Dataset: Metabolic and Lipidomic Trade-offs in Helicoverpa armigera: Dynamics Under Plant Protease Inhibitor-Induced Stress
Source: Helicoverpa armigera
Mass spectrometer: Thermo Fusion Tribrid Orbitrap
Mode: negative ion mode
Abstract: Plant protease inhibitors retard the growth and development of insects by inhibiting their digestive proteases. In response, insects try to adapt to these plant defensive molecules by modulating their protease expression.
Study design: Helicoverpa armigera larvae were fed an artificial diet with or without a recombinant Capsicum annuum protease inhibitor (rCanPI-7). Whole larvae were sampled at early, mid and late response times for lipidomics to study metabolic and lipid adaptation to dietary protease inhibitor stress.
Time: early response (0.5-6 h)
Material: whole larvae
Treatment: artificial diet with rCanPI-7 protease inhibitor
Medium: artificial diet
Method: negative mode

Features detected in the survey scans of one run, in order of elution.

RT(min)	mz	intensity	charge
0.08	618.7635	8.4e4	-
0.08	328.8265	4.1e4	-
0.08	334.8633	2.8e4	-
0.08	340.8352	2.8e4	-
0.08	229.8740	2.2e4	-
0.08	275.8795	2.1e4	-
0.08	285.9084	2.0e4	-
0.08	239.9029	1.7e4	-
0.10	410.8644	1.7e4	-
0.11	400.8561	1.6e4	-
0.13	316.8742	3.5e4	-
0.15	456.8609	3.3e4	-
0.15	660.8233	2.0e4	-
0.18	460.8826	9.5e3	-
0.19	614.8268	1.4e4	-
0.21	728.8111	1.3e4	-
0.35	350.8427	1.5e4	-
0.35	782.8311	1.1e4	-
0.35	240.9285	9.2e3	-
0.37	464.8778	2.1e4	-
0.37	526.8655	1.3e4	-
0.38	238.9314	2.2e4	-
0.38	640.8392	1.4e4	-
0.38	521.9132	1.4e4	-
0.40	294.9531	2.0e4	-
0.40	714.8440	1.9e4	-
0.40	532.8655	1.9e4	-
0.41	322.9134	2.6e4	-
0.41	453.9259	1.8e4	-
0.41	432.8648	9.0e3	-
0.43	400.9089	2.1e4	-
0.43	435.8936	1.2e4	-
0.43	526.8549	1.0e4	-
0.43	648.8529	9.4e3	-
0.44	374.9061	4.5e4	-
0.44	578.8686	4.4e4	1
0.44	430.9278	2.4e4	-
0.44	458.8885	2.3e4	-
0.44	254.9262	2.2e4	-
0.44	589.9008	1.6e4	1
0.44	792.8595	1.6e4	-
0.44	568.8402	1.0e4	-
0.44	448.8596	9.4e3	-
0.45	436.8769	1.8e4	-
0.45	566.9027	1.8e4	-
0.45	368.8892	1.7e4	-
0.45	376.9031	1.7e4	-
0.45	708.8270	1.2e4	-
0.45	500.8523	9.9e3	-
0.45	605.8875	9.3e3	-
0.45	364.8773	8.9e3	-
0.47	306.9188	4.2e4	-
0.47	724.8722	3.0e4	-
0.47	646.8563	2.8e4	-
0.47	604.8713	2.8e4	-
0.47	390.9009	2.5e4	-
0.47	444.8906	2.0e4	-
0.48	468.8963	2.9e4	-
0.48	498.9154	2.0e4	-
0.48	740.8462	1.2e4	-
0.48	712.8373	1.2e4	-
0.48	860.8471	1.1e4	-
0.48	594.8416	9.3e3	-
0.50	514.8928	8.2e4	-
0.50	656.8848	5.8e4	1
0.50	650.8679	4.0e4	1
0.50	536.8838	2.8e4	-
0.50	718.8553	2.3e4	-
0.50	504.8641	1.8e4	-
0.50	418.8301	1.4e4	-
0.50	458.8789	1.4e4	1
0.50	644.8504	1.3e4	-
0.50	508.8766	1.2e4	-
0.50	486.8175	9.5e3	-
0.51	378.9180	8.9e4	-
0.51	446.9055	7.8e4	-
0.51	582.8803	6.2e4	1
0.51	442.8936	6.2e4	-
0.51	510.8809	5.1e4	-
0.51	512.8778	1.8e4	-
0.51	672.8586	1.7e4	-
0.51	526.8758	1.6e4	-
0.51	786.8426	1.6e4	-
0.51	308.9159	1.5e4	-
0.51	580.8650	1.4e4	-
0.51	636.8276	1.1e4	-
0.51	440.8894	9.5e3	-
0.51	870.8024	9.5e3	-
0.56	539.1390	9.0e4	-
0.56	318.7375	6.6e4	-
0.56	258.0445	4.0e4	-
0.56	711.2213	3.4e4	-
0.56	455.1023	2.8e4	-
0.56	337.0789	1.8e4	-
0.59	323.0888	9.3e4	-
0.59	300.9219	8.4e4	-
0.59	276.9582	5.5e4	-
0.59	299.0637	4.7e4	-
0.59	323.0290	3.4e4	-
0.59	469.1184	3.0e4	-
0.59	299.0988	2.7e4	-
0.59	411.1082	2.7e4	-
0.59	310.0783	2.5e4	-
0.59	454.1951	2.2e4	-
0.59	503.1626	1.7e4	-
0.59	234.0623	1.6e4	-
0.62	308.0756	9.1e4	-
0.62	294.0835	9.1e4	-
0.62	499.1346	8.0e4	-
0.62	379.1000	8.0e4	-
0.62	282.0848	7.2e4	-
0.62	347.0604	7.2e4	-
0.62	431.1199	5.7e4	-
0.62	277.1197	5.6e4	-
0.62	324.0937	4.4e4	-
0.62	501.1950	4.0e4	-
0.62	397.2100	4.0e4	-
0.62	527.0807	3.9e4	-
0.62	242.0801	3.6e4	-
0.62	313.0980	3.6e4	-
0.62	487.1793	3.2e4	-
0.62	512.2698	3.2e4	-
0.62	475.1467	2.7e4	-
0.62	341.1469	2.5e4	-
0.62	551.2848	2.5e4	-
0.62	296.1003	2.5e4	-
0.62	288.0842	2.5e4	-
0.62	315.1090	2.5e4	-
0.62	477.1261	2.2e4	-
0.62	284.1256	2.0e4	-
0.62	253.0933	1.9e4	-
0.62	257.0785	1.7e4	-
0.62	483.2376	1.7e4	-
0.62	270.1465	1.7e4	-
0.62	288.1206	1.7e4	-
0.62	258.1464	1.6e4	-
0.62	292.1407	1.5e4	-
0.62	431.1941	1.4e4	-
0.62	326.1250	1.3e4	-
0.62	396.1278	1.2e4	-
0.65	312.9852	8.5e4	-
0.65	364.0917	5.8e4	-
0.65	325.1259	5.7e4	-
0.65	312.0956	5.6e4	-
0.65	274.0339	5.0e4	-
0.65	431.9514	4.9e4	-
0.65	413.0494	4.7e4	-
0.65	288.0609	4.1e4	-
0.65	445.1472	4.0e4	-
0.65	401.1837	3.8e4	-
0.65	410.9858	3.8e4	-
0.65	261.0288	3.7e4	-
0.65	268.1044	3.7e4	-
0.65	478.1403	3.6e4	-
0.65	344.1358	3.2e4	-
0.65	312.1094	3.2e4	-
0.65	385.1626	3.1e4	-
0.65	297.1196	3.1e4	-
0.65	460.1827	3.1e4	-
0.65	380.9728	3.0e4	-
0.65	308.1481	2.7e4	-
0.65	447.1512	2.6e4	-
0.65	494.1680	2.6e4	-
0.65	259.1304	2.5e4	-
0.65	313.1138	2.5e4	-
0.65	315.0721	2.4e4	-
0.65	435.2246	2.0e4	-
0.65	647.1465	2.0e4	-
0.65	455.2775	2.0e4	-
0.65	297.0110	2.0e4	-
0.65	284.1621	1.8e4	-
0.65	233.0782	1.8e4	-
0.65	387.1089	1.6e4	-
0.65	345.1209	1.5e4	-
0.65	299.0776	1.5e4	-
0.65	220.0829	1.4e4	-
0.65	284.0993	1.3e4	-
0.65	255.0891	1.3e4	-
0.65	576.2003	1.1e4	-
0.68	527.0225	9.3e4	-
0.68	380.8442	9.1e4	-
0.68	396.9468	8.7e4	-
0.68	463.1257	7.2e4	1
0.68	385.1411	6.4e4	-
0.68	261.1249	6.3e4	-
0.68	314.1251	5.5e4	-
0.68	310.1151	5.3e4	-
0.68	280.9088	5.1e4	-
0.68	371.0058	4.6e4	-
0.68	435.1683	4.5e4	-
0.68	415.9568	4.5e4	-
0.68	464.8059	4.4e4	-
0.68	329.2201	4.4e4	-
0.68	656.2229	4.1e4	-
0.68	480.9085	4.0e4	-
0.68	508.1837	3.9e4	-
0.68	462.1451	3.5e4	-
0.68	364.8697	3.5e4	-
0.68	295.0671	3.4e4	-
0.68	269.0882	3.3e4	-
